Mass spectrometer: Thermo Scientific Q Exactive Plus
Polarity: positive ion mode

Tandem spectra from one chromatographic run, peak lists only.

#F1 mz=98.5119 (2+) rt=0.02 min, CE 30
53.0391 109
55.0547 80
56.9428 117
57.9354 98
70.0656 96
72.9376 299
79.0546 425
81.0700 999
87.0041 358
88.0043 71
90.9476 89
97.0096 66
113.9637 194
131.9742 175

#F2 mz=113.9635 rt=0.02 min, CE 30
52.4020 967
53.8476 939
70.5887 891
70.5928 999
75.7365 917
83.4614 936

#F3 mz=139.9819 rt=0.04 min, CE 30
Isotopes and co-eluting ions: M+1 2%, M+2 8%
59.7463 195
62.6057 189
64.7983 169
65.1276 216
101.6837 170
116.9658 999
139.9820 970

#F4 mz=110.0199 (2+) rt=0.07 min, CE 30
69.3315 999
69.7238 875
70.3334 744
80.9263 802
93.6757 857
185.9304 838
189.5614 952

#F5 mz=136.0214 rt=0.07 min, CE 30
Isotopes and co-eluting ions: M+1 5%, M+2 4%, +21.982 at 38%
56.8002 580
95.7047 515
125.1555 557
129.3404 559
136.0215 999

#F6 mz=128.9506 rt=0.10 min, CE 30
52.3076 850
54.4400 999
61.9767 850
94.9259 794

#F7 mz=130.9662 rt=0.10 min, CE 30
52.9518 999
59.7795 836
66.3128 780

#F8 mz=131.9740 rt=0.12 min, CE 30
52.9730 676
56.9701 783
61.0048 741
67.0401 678
72.9383 760
77.9291 830
86.0968 723
90.9702 769
96.1189 677
102.0060 777
113.9853 779
120.8593 680
129.0815 658
131.9738 999

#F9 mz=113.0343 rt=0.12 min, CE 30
50.2663 440
59.4682 479
69.5553 999
74.1450 681
79.7307 541
87.4687 556

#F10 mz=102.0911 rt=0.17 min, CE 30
58.8398 809
67.2426 900
83.5480 999
91.0729 809

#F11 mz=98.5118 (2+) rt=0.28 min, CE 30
55.0548 113
56.9428 90
57.9354 188
70.0656 81
71.0497 85
72.9375 337
79.0545 444
81.0701 999
87.0040 313
90.9477 130
97.0094 90
98.5118 77
113.9636 226
131.9742 184

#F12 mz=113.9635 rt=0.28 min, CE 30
50.0195 878
50.0216 999
78.1177 927
99.4799 830

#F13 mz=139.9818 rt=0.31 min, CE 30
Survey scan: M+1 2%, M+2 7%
59.0880 149
80.9454 262
116.9657 999
139.9822 529

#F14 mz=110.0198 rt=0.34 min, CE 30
70.7531 816
71.5737 999
76.6913 790
89.4951 833
100.5195 786
107.5680 712

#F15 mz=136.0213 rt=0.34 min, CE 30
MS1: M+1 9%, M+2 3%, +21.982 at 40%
58.1948 363
97.4232 422
117.6523 416
136.0211 999

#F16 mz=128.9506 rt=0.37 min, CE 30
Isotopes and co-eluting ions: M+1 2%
93.1461 933
101.7100 999

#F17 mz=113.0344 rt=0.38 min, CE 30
51.0508 446
51.4897 442
69.9821 999
73.6360 471
74.3960 509
82.2087 563
94.5021 504

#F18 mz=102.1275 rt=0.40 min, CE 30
51.5834 841
52.5316 833
63.5010 954
86.7659 862
88.3962 896
98.2552 999

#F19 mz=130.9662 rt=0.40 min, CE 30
54.7248 773
60.7812 820
70.9156 857
75.7628 881
97.4254 999
99.3353 651
99.7110 668
103.5572 729
104.6528 687
117.8764 743
119.5167 708
122.3737 759

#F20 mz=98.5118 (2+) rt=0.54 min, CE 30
53.0392 73
55.0548 113
56.9427 104
57.0340 76
57.9353 121
70.0654 64
72.9376 186
79.0545 479
81.0701 999
87.0041 327
90.9476 75
113.9636 181
115.9641 67
131.9745 133

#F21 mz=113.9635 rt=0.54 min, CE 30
57.4382 999
61.8496 724
70.5899 883
71.8839 944
100.9842 811
104.1888 711

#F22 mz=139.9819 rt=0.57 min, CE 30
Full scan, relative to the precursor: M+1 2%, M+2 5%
80.9453 145
108.0991 99
116.9660 999
139.9821 578

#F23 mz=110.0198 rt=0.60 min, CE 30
50.5715 777
55.2665 634
59.3104 726
70.4123 999
82.3568 777

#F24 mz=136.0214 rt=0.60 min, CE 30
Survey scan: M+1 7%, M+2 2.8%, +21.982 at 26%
50.1978 361
57.3534 412
61.2986 400
61.6392 340
67.2115 383
89.0494 364
107.7261 380
112.7847 348
117.1490 419
130.7285 383
136.0216 999

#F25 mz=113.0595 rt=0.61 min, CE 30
74.2875 951
87.8419 999
109.8874 958

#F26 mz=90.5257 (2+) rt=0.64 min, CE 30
56.9654 999
58.5052 31
60.0450 149
67.5104 184
74.9758 34
76.5155 613
79.0182 95
80.0347 34
85.5206 284
88.0232 160
97.0284 50
100.0243 120
115.9639 29
118.0349 79

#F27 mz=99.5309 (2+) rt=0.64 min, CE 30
55.0549 318
56.0502 308
56.9655 443
58.0658 85
76.5156 154
79.0544 259
81.0701 642
82.0137 259
82.0654 147
83.0857 434
97.0095 87
118.0348 999
123.0402 96
136.0455 222

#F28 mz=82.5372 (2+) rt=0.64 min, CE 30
62.0243 71
71.0296 999
71.5301 141
72.0283 52
80.0347 193
80.5352 27
82.5373 132
100.0243 145
118.0348 46

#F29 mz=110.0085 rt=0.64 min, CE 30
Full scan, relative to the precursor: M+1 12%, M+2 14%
52.8151 999
68.0851 841
70.5887 949
77.0701 870

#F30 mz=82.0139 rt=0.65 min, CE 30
56.9654 200
62.0243 65
71.0295 999
80.0346 220
82.0140 52

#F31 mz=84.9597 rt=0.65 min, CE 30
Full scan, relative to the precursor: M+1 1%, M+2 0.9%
56.9654 482
69.0703 13
71.9523 160
84.9598 999

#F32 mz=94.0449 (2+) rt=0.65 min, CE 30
62.0243 44
71.0295 999
71.5300 136
72.0283 69
80.0346 293
80.5352 44
82.5373 129
83.0380 20
91.5423 26
100.0242 62

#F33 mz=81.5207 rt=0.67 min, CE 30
56.9654 999
62.0243 42
71.0295 579
79.0182 53

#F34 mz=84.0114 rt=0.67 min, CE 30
56.9654 418
60.9583 146
63.0231 50
71.9524 139
72.0283 999
81.0333 254
84.0115 47

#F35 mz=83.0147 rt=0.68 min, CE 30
60.9582 24
62.0243 58
71.0295 999
72.0283 186
80.0346 252
81.0332 50

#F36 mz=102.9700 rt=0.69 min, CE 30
50.9967 420
62.8680 349
68.8240 999
73.8727 390
78.3268 458
97.4224 711

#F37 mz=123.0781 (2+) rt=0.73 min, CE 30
50.6461 458
52.5583 388
65.7383 392
69.7444 478
69.7479 999
80.7849 415
97.4275 424
100.0242 695
104.2434 447
110.6822 419
111.8555 420
203.6838 456

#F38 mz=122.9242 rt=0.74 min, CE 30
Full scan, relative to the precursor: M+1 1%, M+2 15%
56.3889 263
68.7589 999
83.5889 243
83.6004 268
97.4221 362
97.4275 374
105.2629 268

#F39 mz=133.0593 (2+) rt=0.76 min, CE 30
70.0656 746
70.5906 56
74.0241 999
81.0449 83
87.0554 220
88.0394 533
107.5764 49
112.0217 126
113.0295 60
116.0346 65
116.0704 281
123.0787 336
133.0601 138
144.0475 63

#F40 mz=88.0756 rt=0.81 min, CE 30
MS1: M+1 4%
53.0392 41
70.0293 32
70.0656 999
71.0496 145
88.0757 422

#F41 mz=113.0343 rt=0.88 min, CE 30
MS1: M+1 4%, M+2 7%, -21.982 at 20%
50.2343 999
52.1392 905
81.9779 849
88.9206 861
97.5727 879
100.3488 854
105.3982 896
106.6979 922

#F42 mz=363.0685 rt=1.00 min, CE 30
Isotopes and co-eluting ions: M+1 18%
84.0810 29
277.2262 26
363.0687 999

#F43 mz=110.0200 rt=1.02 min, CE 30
55.2294 673
70.5912 999
73.1162 642
83.7557 769

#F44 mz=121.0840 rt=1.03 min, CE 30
51.1199 662
56.5570 671
59.7966 638
65.7700 660
78.2001 752
81.2637 716
84.6059 790
85.0755 999

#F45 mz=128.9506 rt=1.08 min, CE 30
59.0876 979
84.3566 999
109.8562 985

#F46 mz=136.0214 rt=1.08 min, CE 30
70.5424 630
136.0215 999

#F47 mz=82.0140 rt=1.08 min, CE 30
56.9654 623
62.0244 31
71.0296 999
79.0181 27
80.0347 289

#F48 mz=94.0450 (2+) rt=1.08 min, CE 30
53.0250 99
54.8386 108
55.0550 103
62.0242 139
67.0549 345
70.5882 96
71.0296 999
71.5301 175
77.0815 112
80.0346 430
82.5372 192
123.5984 129
160.8535 106
188.0796 109

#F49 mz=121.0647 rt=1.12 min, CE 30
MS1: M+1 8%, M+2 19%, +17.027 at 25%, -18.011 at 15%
91.2391 999

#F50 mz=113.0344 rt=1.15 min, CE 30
53.3163 186
68.2345 999
97.4232 518

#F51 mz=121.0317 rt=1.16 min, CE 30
54.1345 759
59.2067 707
70.9537 999
72.3249 697
76.8395 727
86.7918 785
89.5536 861
101.3983 721
119.1724 863

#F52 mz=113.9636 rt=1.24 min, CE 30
50.3724 495
54.8830 451
58.0044 403
64.3793 421
64.3998 485
69.4348 965
69.4381 561
83.2818 460
92.7453 484
97.4252 999

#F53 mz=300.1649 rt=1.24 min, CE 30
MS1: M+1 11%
56.0655 672
67.9398 538
83.0859 833
168.0315 588
192.8935 578
243.8652 639
255.1080 999
283.1748 717

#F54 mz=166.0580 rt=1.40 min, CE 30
103.0542 33
120.0807 999
121.0842 35
124.0474 31
131.0491 31

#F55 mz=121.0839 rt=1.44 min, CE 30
69.7463 903
69.7498 999
90.5818 639
91.3927 781
93.5093 636
97.4258 760
99.6410 719
102.5726 643

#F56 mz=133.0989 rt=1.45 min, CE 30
68.9030 89
70.0738 98
72.0143 34
86.0966 242
87.0998 999

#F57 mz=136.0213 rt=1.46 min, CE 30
55.5632 321
72.2145 356
79.3773 317
91.0540 899
118.2845 304
136.0217 999

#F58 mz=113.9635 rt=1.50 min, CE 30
69.0514 999
72.9563 310
82.1593 325
97.4248 719
107.1882 334

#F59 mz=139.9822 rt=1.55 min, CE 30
55.5189 164
67.5554 156
68.2343 579
68.2383 447
74.4093 154
94.3949 210
97.4259 561
101.4456 176
116.9660 999
123.0713 174
139.9824 498

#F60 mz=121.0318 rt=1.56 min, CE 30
61.7794 618
66.3186 569
70.0462 999
97.4249 662
103.6021 536
